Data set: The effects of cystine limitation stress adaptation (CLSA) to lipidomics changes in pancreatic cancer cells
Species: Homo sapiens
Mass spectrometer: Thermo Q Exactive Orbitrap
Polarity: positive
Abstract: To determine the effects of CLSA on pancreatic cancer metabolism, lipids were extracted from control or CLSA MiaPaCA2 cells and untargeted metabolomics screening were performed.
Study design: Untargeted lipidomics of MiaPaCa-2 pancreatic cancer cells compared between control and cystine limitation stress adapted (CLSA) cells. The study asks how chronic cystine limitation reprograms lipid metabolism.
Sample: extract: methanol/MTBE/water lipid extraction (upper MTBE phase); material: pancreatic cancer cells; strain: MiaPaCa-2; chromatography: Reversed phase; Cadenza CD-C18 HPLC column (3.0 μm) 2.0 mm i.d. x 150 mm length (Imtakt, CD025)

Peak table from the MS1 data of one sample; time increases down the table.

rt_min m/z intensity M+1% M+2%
22.90 518.333 6.3e5 - -
22.90 534.327 5.1e5 - -
22.90 532.348 4.7e5 - -
22.90 392.300 3.2e5 - -
22.96 780.590 5.0e6 52 -
22.96 824.616 3.5e6 50 -
22.96 374.254 1.6e6 - -
22.96 874.632 1.6e6 57 -
22.96 476.322 1.1e6 - -
22.96 274.201 7.5e5 - -
22.96 319.195 4.2e5 - -
22.96 448.255 4.0e5 - -
22.96 490.338 4.0e5 - -
22.96 370.259 3.9e5 - -
22.96 452.286 3.8e5 - -
22.96 289.165 3.6e5 - -
23.01 761.653 2.4e6 34 -
23.01 798.601 2.2e6 43 -
23.01 390.285 1.7e6 - -
23.01 796.619 1.5e6 63 -
23.01 723.669 1.1e6 - -
23.01 344.243 1.1e6 - -
23.01 694.634 7.3e5 - -
23.01 246.170 6.9e5 - -
23.01 360.275 6.0e5 - -
23.01 223.217 5.4e5 - -
23.01 330.264 5.3e5 - -
23.01 550.359 4.6e5 - -
23.01 276.144 4.2e5 - -
23.01 164.144 4.2e5 - -
23.01 377.272 3.9e5 - -
23.01 167.107 3.3e5 - -
23.01 414.285 3.3e5 - -
23.05 796.666 2.7e6 67 -
23.05 362.254 2.2e6 - -
23.05 831.695 8.7e5 - -
23.05 832.692 8.1e5 - -
23.05 463.310 6.7e5 - -
23.05 449.294 6.1e5 - -
23.05 403.289 5.2e5 - -
